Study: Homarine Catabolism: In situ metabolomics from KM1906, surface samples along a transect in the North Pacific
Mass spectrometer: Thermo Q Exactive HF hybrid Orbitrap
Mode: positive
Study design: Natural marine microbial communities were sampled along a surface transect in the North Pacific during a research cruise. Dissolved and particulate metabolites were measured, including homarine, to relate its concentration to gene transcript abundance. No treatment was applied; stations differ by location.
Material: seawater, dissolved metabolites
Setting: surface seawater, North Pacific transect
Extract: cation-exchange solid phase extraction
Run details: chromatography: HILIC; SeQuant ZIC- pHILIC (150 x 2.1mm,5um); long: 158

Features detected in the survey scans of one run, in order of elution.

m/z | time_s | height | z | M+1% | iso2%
356.280 | 328 | 2.7e4 | - | - | -
208.170 | 328 | 2.3e4 | - | - | -
62.982 | 329 | 4.9e4 | - | - | -
105.045 | 329 | 3.5e4 | - | - | -
209.013 | 329 | 2.1e4 | - | - | -
188.128 | 329 | 1.9e4 | - | - | -
220.133 | 330 | 7.5e4 | - | - | -
206.140 | 330 | 3.3e4 | - | - | -
478.865 | 330 | 2.9e4 | - | - | -
136.100 | 331 | 2.5e4 | - | - | -
101.108 | 331 | 3.2e4 | - | - | -
178.986 | 333 | 4.5e4 | - | - | -
182.109 | 334 | 4.0e4 | - | - | -
286.212 | 334 | 2.7e4 | - | - | -
493.328 | 334 | 2.5e4 | - | - | -
141.162 | 335 | 4.7e4 | - | - | -
289.249 | 335 | 2.5e4 | - | - | -
178.123 | 335 | 2.3e4 | - | - | -
136.103 | 336 | 3.5e4 | - | - | -
140.643 | 336 | 2.3e4 | - | - | -
141.510 | 337 | 5.3e4 | - | - | -
235.081 | 337 | 2.8e4 | - | - | -
104.107 | 337 | 1.9e4 | - | - | -
186.953 | 338 | 3.1e4 | - | - | -
339.088 | 338 | 2.8e4 | - | - | -
97.051 | 338 | 2.6e4 | - | - | -
227.292 | 339 | 3.7e4 | - | - | -
215.088 | 339 | 3.6e4 | - | - | -
101.071 | 340 | 2.2e4 | - | - | -
105.034 | 340 | 2.2e4 | - | - | -
93.041 | 341 | 5.5e4 | - | - | -
127.050 | 341 | 4.3e4 | - | - | -
140.107 | 341 | 3.6e4 | - | - | -
312.229 | 341 | 2.8e4 | - | - | -
151.097 | 341 | 2.7e4 | - | - | -
79.042 | 341 | 2.3e4 | - | - | -
475.298 | 341 | 2.1e4 | - | - | -
358.201 | 342 | 7.3e4 | - | - | -
162.055 | 342 | 4.5e4 | - | - | -
96.077 | 342 | 4.1e4 | - | - | -
151.091 | 342 | 3.7e4 | - | - | -
227.296 | 342 | 3.2e4 | - | - | -
360.180 | 342 | 2.2e4 | - | - | -
78.035 | 343 | 3.9e4 | - | - | -
133.084 | 343 | 3.2e4 | - | - | -
244.264 | 343 | 2.9e4 | - | - | -
140.950 | 343 | 2.5e4 | - | - | -
120.067 | 343 | 2.2e4 | - | - | -
318.028 | 344 | 4.0e4 | - | - | -
123.985 | 344 | 2.2e4 | - | - | -
140.640 | 345 | 5.4e4 | - | - | -
158.137 | 345 | 3.8e4 | - | - | -
357.099 | 345 | 3.5e4 | - | - | -
141.198 | 345 | 2.2e4 | - | - | -
119.061 | 346 | 6.9e4 | - | - | -
106.066 | 346 | 4.5e4 | - | - | -
84.057 | 346 | 4.2e4 | - | - | -
109.102 | 346 | 3.4e4 | - | - | -
144.087 | 346 | 3.4e4 | - | - | -
226.053 | 346 | 3.3e4 | - | - | -
127.087 | 346 | 3.1e4 | - | - | -
99.092 | 346 | 3.0e4 | - | - | -
113.079 | 346 | 2.7e4 | - | - | -
208.170 | 346 | 1.8e4 | - | - | -
120.056 | 347 | 6.9e4 | - | - | -
123.056 | 347 | 5.8e4 | - | - | -
69.045 | 347 | 4.8e4 | - | - | -
392.288 | 347 | 4.5e4 | - | - | -
91.042 | 347 | 4.1e4 | - | - | -
138.066 | 347 | 4.1e4 | - | - | -
114.067 | 347 | 3.7e4 | - | - | -
185.165 | 347 | 3.2e4 | - | - | -
164.136 | 347 | 3.0e4 | - | - | -
141.162 | 347 | 2.5e4 | - | - | -
111.067 | 348 | 4.6e4 | - | - | -
171.138 | 348 | 3.5e4 | - | - | -
93.045 | 348 | 3.4e4 | - | - | -
148.112 | 348 | 3.4e4 | - | - | -
198.185 | 348 | 2.9e4 | - | - | -
166.086 | 348 | 2.5e4 | - | - | -
313.996 | 349 | 5.6e4 | - | - | -
102.067 | 349 | 4.9e4 | - | - | -
108.045 | 349 | 3.9e4 | - | - | -
332.186 | 349 | 3.3e4 | - | - | -
128.143 | 349 | 2.4e4 | - | - | -
155.118 | 349 | 2.3e4 | - | - | -
117.103 | 349 | 2.2e4 | - | - | -
289.249 | 350 | 2.5e4 | - | - | -
128.107 | 350 | 2.3e4 | - | - | -
71.069 | 350 | 2.2e4 | - | - | -
186.185 | 350 | 2.9e4 | - | - | -
475.298 | 350 | 2.4e4 | - | - | -
312.229 | 350 | 2.2e4 | - | - | -
339.088 | 350 | 2.2e4 | - | - | -
273.254 | 350 | 2.0e4 | - | - | -
552.871 | 350 | 1.7e4 | - | - | -
84.058 | 352 | 4.1e4 | - | - | -
172.153 | 352 | 3.4e4 | - | - | -
173.130 | 352 | 3.2e4 | - | - | -
121.072 | 352 | 2.4e4 | - | - | -
324.217 | 352 | 2.3e4 | - | - | -
493.328 | 352 | 2.2e4 | - | - | -
68.050 | 352 | 1.8e4 | - | - | -
202.144 | 352 | 1.6e4 | - | - | -
179.064 | 352 | 2.2e4 | - | - | -
178.123 | 352 | 2.0e4 | - | - | -
227.201 | 352 | 2.0e4 | - | - | -
371.327 | 352 | 1.7e4 | - | - | -
369.135 | 353 | 6.5e4 | - | - | -
288.290 | 353 | 3.5e4 | - | - | -
126.128 | 353 | 1.7e4 | - | - | -
140.959 | 354 | 3.7e4 | - | - | -
536.166 | 354 | 3.1e4 | - | - | -
124.039 | 354 | 2.8e4 | - | - | -
243.055 | 354 | 2.7e4 | - | - | -
114.105 | 354 | 2.0e4 | - | - | -
438.379 | 354 | 1.8e4 | - | - | -
181.122 | 355 | 2.6e4 | - | - | -
157.170 | 355 | 2.0e4 | - | - | -
84.081 | 355 | 1.9e4 | - | - | -
258.279 | 355 | 1.6e4 | - | - | -
338.056 | 356 | 2.4e4 | - | - | -
334.310 | 356 | 2.0e4 | - | - | -
149.117 | 356 | 1.7e4 | - | - | -
170.154 | 356 | 1.6e4 | - | - | -
342.107 | 357 | 3.7e4 | - | - | -
109.076 | 358 | 3.1e4 | - | - | -
316.189 | 358 | 2.4e4 | - | - | -
198.128 | 358 | 2.2e4 | - | - | -
165.139 | 358 | 2.0e4 | - | - | -
136.076 | 358 | 1.6e4 | - | - | -
394.353 | 358 | 1.6e4 | - | - | -
195.027 | 359 | 6.7e4 | - | - | -
290.269 | 359 | 5.4e4 | - | - | -
100.040 | 359 | 1.8e4 | - | - | -
460.270 | 359 | 1.7e4 | - | - | -
111.081 | 359 | 1.7e4 | - | - | -
168.946 | 360 | 1.7e4 | - | - | -
170.118 | 360 | 1.7e4 | - | - | -
246.243 | 360 | 1.6e4 | - | - | -
398.374 | 361 | 3.2e4 | - | - | -
98.061 | 361 | 2.1e4 | - | - | -
230.045 | 361 | 1.7e4 | - | - | -
227.212 | 361 | 1.5e4 | - | - | -
115.087 | 361 | 1.5e4 | - | - | -
150.092 | 362 | 1.5e4 | - | - | -
117.111 | 363 | 2.0e4 | - | - | -
382.877 | 363 | 2.0e4 | - | - | -
80.949 | 363 | 1.6e4 | - | - | -
234.134 | 363 | 1.6e4 | - | - | -
428.276 | 363 | 1.5e4 | - | - | -
126.055 | 364 | 3.6e4 | - | - | -
217.107 | 364 | 3.5e4 | - | - | -
182.103 | 364 | 2.5e4 | - | - | -
141.983 | 364 | 1.8e4 | - | - | -
180.102 | 364 | 1.7e4 | - | - | -
169.122 | 365 | 2.1e4 | - | - | -
239.128 | 365 | 2.0e4 | - | - | -
356.280 | 365 | 1.9e4 | - | - | -
230.085 | 365 | 1.9e4 | - | - | -
112.112 | 365 | 1.7e4 | - | - | -
160.023 | 365 | 1.7e4 | - | - | -
278.203 | 365 | 1.7e4 | - | - | -
140.143 | 365 | 3.2e4 | - | - | -
236.952 | 366 | 2.0e4 | - | - | -
200.128 | 367 | 1.6e4 | - | - | -
227.294 | 368 | 1.9e4 | - | - | -
382.130 | 368 | 1.7e4 | - | - | -
158.097 | 368 | 1.6e4 | - | - | -
105.034 | 369 | 2.1e4 | - | - | -
104.037 | 369 | 1.6e4 | - | - | -
228.123 | 369 | 1.5e4 | - | - | -
160.133 | 369 | 1.5e4 | - | - | -
287.952 | 370 | 2.6e4 | - | - | -
256.059 | 370 | 1.8e4 | - | - | -
114.128 | 370 | 1.5e4 | - | - | -
82.066 | 372 | 1.7e4 | - | - | -
113.060 | 373 | 1.7e4 | - | - | -
112.112 | 374 | 1.4e4 | - | - | -
343.296 | 375 | 5.2e4 | - | - | -
227.212 | 376 | 2.0e4 | - | - | -
216.160 | 376 | 1.6e4 | - | - | -
136.112 | 376 | 1.5e4 | - | - | -
126.055 | 377 | 3.8e4 | - | - | -
316.285 | 378 | 2.3e4 | - | - | -
240.171 | 379 | 1.6e4 | - | - | -
128.071 | 379 | 1.5e4 | - | - | -
399.395 | 379 | 1.4e4 | - | - | -
432.238 | 379 | 1.7e4 | - | - | -
113.060 | 379 | 1.5e4 | - | - | -
142.086 | 380 | 1.7e4 | - | - | -
188.092 | 382 | 2.0e4 | - | - | -
425.267 | 382 | 1.5e4 | - | - | -
338.056 | 382 | 1.4e4 | - | - | -
104.037 | 383 | 1.7e4 | - | - | -
416.374 | 383 | 1.6e4 | - | - | -
148.039 | 384 | 2.9e4 | - | - | -
262.144 | 384 | 2.6e4 | - | - | -
322.910 | 384 | 1.9e4 | - | - | -
126.055 | 385 | 4.0e4 | - | - | -
552.872 | 385 | 1.6e4 | - | - | -
225.033 | 386 | 4.2e4 | - | - | -
222.149 | 386 | 1.7e4 | - | - | -
300.885 | 386 | 1.6e4 | - | - | -
211.108 | 388 | 5.0e4 | - | - | -
101.108 | 388 | 3.3e4 | - | - | -
73.066 | 388 | 2.0e4 | - | - | -
358.234 | 388 | 2.0e4 | - | - | -
168.946 | 388 | 1.8e4 | - | - | -
183.169 | 388 | 1.7e4 | - | - | -
334.311 | 388 | 1.6e4 | - | - | -
146.081 | 388 | 1.6e4 | - | - | -
120.056 | 389 | 2.1e4 | - | - | -
264.160 | 389 | 2.0e4 | - | - | -
256.059 | 389 | 1.9e4 | - | - | -
709.516 | 389 | 1.7e4 | - | - | -
180.982 | 389 | 1.7e4 | - | - | -
151.112 | 389 | 1.6e4 | - | - | -
166.050 | 390 | 6.2e4 | - | - | -
126.055 | 390 | 3.7e4 | - | - | -
234.918 | 390 | 1.8e4 | - | - | -
134.097 | 390 | 1.5e4 | - | - | -
76.076 | 391 | 7.0e4 | - | - | -
141.066 | 391 | 2.1e4 | - | - | -
141.091 | 391 | 1.4e4 | - | - | -
137.046 | 392 | 4.8e4 | - | - | -
319.055 | 392 | 1.6e4 | - | - | -
188.032 | 393 | 2.9e4 | - | - | -
314.147 | 393 | 2.5e4 | - | - | -
148.035 | 393 | 1.8e4 | - | - | -
183.149 | 393 | 1.7e4 | - | - | -
142.004 | 394 | 1.5e4 | - | - | -
188.128 | 394 | 2.3e4 | - | - | -
160.097 | 395 | 1.9e4 | - | - | -
208.181 | 395 | 1.7e4 | - | - | -
198.113 | 395 | 1.4e4 | - | - | -
75.094 | 396 | 2.1e4 | - | - | -
136.112 | 396 | 1.5e4 | - | - | -
445.165 | 396 | 1.5e4 | - | - | -
230.248 | 397 | 6.0e4 | - | - | -
198.149 | 397 | 2.1e4 | - | - | -
213.114 | 397 | 1.7e4 | - | - | -
194.997 | 397 | 1.5e4 | - | - | -
382.130 | 397 | 1.5e4 | - | - | -
71.050 | 397 | 1.5e4 | - | - | -
91.030 | 398 | 5.7e4 | - | - | -
330.264 | 398 | 2.0e4 | - | - | -
153.091 | 398 | 1.9e4 | - | - | -
330.958 | 398 | 1.6e4 | - | - | -
88.022 | 398 | 1.5e4 | - | - | -
181.014 | 398 | 1.5e4 | - | - | -
249.185 | 398 | 1.5e4 | - | - | -
133.097 | 399 | 2.7e4 | - | - | -
180.102 | 400 | 1.6e4 | - | - | -
394.353 | 400 | 1.4e4 | - | - | -
122.060 | 401 | 1.6e4 | - | - | -
112.112 | 402 | 1.7e4 | - | - | -
122.072 | 402 | 1.5e4 | - | - | -
228.123 | 402 | 1.5e4 | - | - | -
226.211 | 403 | 2.6e4 | - | - | -
165.139 | 403 | 1.6e4 | - | - | -
269.057 | 404 | 5.1e4 | - | - | -
261.955 | 404 | 1.9e4 | - | - | -
144.102 | 405 | 3.4e4 | - | - | -
239.128 | 405 | 2.4e4 | - | - | -
492.049 | 405 | 2.0e4 | - | - | -
137.107 | 405 | 1.7e4 | - | - | -
149.117 | 405 | 1.5e4 | - | - | -
117.139 | 405 | 1.5e4 | - | - | -
140.034 | 407 | 5.6e4 | - | - | -
114.055 | 407 | 1.8e4 | - | - | -
202.217 | 407 | 1.7e4 | - | - | -
399.395 | 408 | 7.8e4 | - | - | -
275.277 | 408 | 1.6e4 | - | - | -
523.920 | 408 | 1.6e4 | - | - | -
170.118 | 409 | 2.1e4 | - | - | -
95.019 | 409 | 1.9e4 | - | - | -
302.306 | 409 | 1.6e4 | - | - | -
154.050 | 409 | 3.6e4 | - | - | -
223.084 | 409 | 2.6e4 | - | - | -
153.077 | 409 | 1.8e4 | - | - | -
446.991 | 409 | 1.8e4 | - | - | -
288.011 | 409 | 1.6e4 | - | - | -
144.081 | 409 | 1.5e4 | - | - | -
162.113 | 410 | 3.2e4 | - | - | -
98.091 | 410 | 2.7e4 | - | - | -
227.212 | 410 | 1.6e4 | - | - | -
185.154 | 410 | 1.5e4 | - | - | -
228.123 | 411 | 1.9e4 | - | - | -
71.050 | 411 | 1.7e4 | - | - | -
275.176 | 411 | 1.7e4 | - | - | -
198.113 | 411 | 1.5e4 | - | - | -
117.139 | 412 | 1.7e4 | - | - | -
183.169 | 412 | 1.7e4 | - | - | -
285.973 | 413 | 3.9e4 | - | - | -
242.223 | 413 | 2.3e4 | - | - | -
132.066 | 413 | 1.7e4 | - | - | -
84.081 | 413 | 1.5e4 | - | - | -
167.005 | 414 | 2.4e4 | - | - | -
208.118 | 414 | 2.3e4 | - | - | -
139.075 | 414 | 1.6e4 | - | - | -
114.105 | 414 | 1.5e4 | - | - | -
226.107 | 414 | 1.5e4 | - | - | -
196.081 | 414 | 1.4e4 | - | - | -
77.080 | 415 | 6.8e4 | - | - | -
468.973 | 415 | 3.4e4 | - | - | -
180.066 | 415 | 2.1e4 | - | - | -
601.898 | 415 | 2.0e4 | - | - | -
180.102 | 415 | 1.9e4 | - | - | -
227.291 | 415 | 1.8e4 | - | - | -
457.069 | 416 | 4.0e4 | - | - | -
231.134 | 416 | 2.9e4 | - | - | -
371.327 | 416 | 1.9e4 | - | - | -
106.066 | 416 | 1.6e4 | - | - | -
432.238 | 416 | 1.6e4 | - | - | -
229.199 | 416 | 1.4e4 | - | - | -
316.285 | 417 | 1.9e4 | - | - | -
166.086 | 417 | 1.7e4 | - | - | -
194.997 | 417 | 1.7e4 | - | - | -
173.129 | 417 | 1.5e4 | - | - | -
425.267 | 419 | 1.4e4 | - | - | -
234.134 | 419 | 1.4e4 | - | - | -
230.175 | 421 | 1.9e4 | - | - | -
170.129 | 421 | 1.8e4 | - | - | -
123.117 | 421 | 1.7e4 | - | - | -
227.201 | 421 | 1.6e4 | - | - | -
97.065 | 422 | 2.3e4 | - | - | -
164.971 | 422 | 1.8e4 | - | - | -
98.091 | 422 | 3.8e4 | - | - | -
85.052 | 422 | 2.2e4 | - | - | -
157.170 | 423 | 2.5e4 | - | - | -
99.025 | 424 | 2.3e4 | - | - | -
416.373 | 424 | 2.3e4 | - | - | -
116.045 | 424 | 1.6e4 | - | - | -
482.405 | 424 | 1.5e4 | - | - | -
130.123 | 424 | 1.5e4 | - | - | -
164.107 | 424 | 1.4e4 | - | - | -
172.097 | 426 | 3.7e4 | - | - | -
152.071 | 426 | 2.2e4 | - | - | -
111.081 | 426 | 1.5e4 | - | - | -
141.983 | 427 | 2.3e4 | - | - | -
178.123 | 427 | 2.2e4 | - | - | -
123.117 | 427 | 2.0e4 | - | - | -
243.207 | 427 | 2.0e4 | - | - | -
78.956 | 427 | 1.8e4 | - | - | -
304.248 | 428 | 2.8e4 | - | - | -
200.968 | 428 | 2.0e4 | - | - | -
99.038 | 428 | 1.8e4 | - | - | -
112.040 | 429 | 4.6e4 | - | - | -
155.118 | 429 | 2.0e4 | - | - | -
126.128 | 429 | 1.7e4 | - | - | -
145.097 | 429 | 1.7e4 | - | - | -
209.013 | 430 | 2.5e4 | - | - | -
199.054 | 430 | 2.3e4 | - | - | -
108.927 | 430 | 1.9e4 | - | - | -
329.280 | 431 | 4.8e4 | - | - | -
126.066 | 431 | 2.7e4 | - | - | -
127.075 | 431 | 2.0e4 | - | - | -
138.055 | 431 | 2.0e4 | - | - | -
161.012 | 431 | 1.9e4 | - | - | -
222.950 | 431 | 1.6e4 | - | - | -
160.023 | 431 | 1.5e4 | - | - | -
189.066 | 432 | 4.1e4 | - | - | -
227.288 | 432 | 3.2e4 | - | - | -
150.965 | 432 | 2.4e4 | - | - | -
164.067 | 432 | 2.3e4 | - | - | -
226.107 | 432 | 1.9e4 | - | - | -
195.122 | 433 | 3.9e4 | - | - | -
213.094 | 433 | 2.9e4 | - | - | -
158.081 | 433 | 2.7e4 | - | - | -
219.048 | 433 | 2.5e4 | - | - | -
382.130 | 433 | 2.4e4 | - | - | -
98.091 | 433 | 4.5e4 | - | - | -
187.126 | 433 | 3.9e4 | - | - | -
186.953 | 433 | 3.8e4 | - | - | -
148.097 | 433 | 2.8e4 | - | - | -
153.091 | 433 | 2.5e4 | - | - | -
168.946 | 433 | 2.4e4 | - | - | -
183.161 | 433 | 2.3e4 | - | - | -
199.169 | 434 | 4.1e4 | - | - | -
193.002 | 434 | 3.9e4 | - | - | -
401.887 | 434 | 3.7e4 | - | - | -
191.164 | 434 | 3.7e4 | - | - | -
181.140 | 434 | 3.5e4 | - | - | -
162.985 | 434 | 3.1e4 | - | - | -
193.095 | 434 | 3.0e4 | - | - | -
322.910 | 434 | 2.9e4 | - | - | -
198.128 | 434 | 2.2e4 | - | - | -
176.092 | 434 | 1.9e4 | - | - | -
105.034 | 434 | 1.6e4 | - | - | -
335.978 | 435 | 4.9e4 | - | - | -
100.040 | 435 | 2.4e4 | - | - | -
97.017 | 435 | 2.3e4 | - | - | -
80.948 | 435 | 2.1e4 | - | - | -
88.051 | 436 | 3.7e4 | - | - | -
147.080 | 436 | 3.0e4 | - | - | -
104.968 | 436 | 3.0e4 | - | - | -
140.959 | 437 | 3.7e4 | - | - | -
195.088 | 437 | 3.3e4 | - | - | -
382.877 | 437 | 2.8e4 | - | - | -
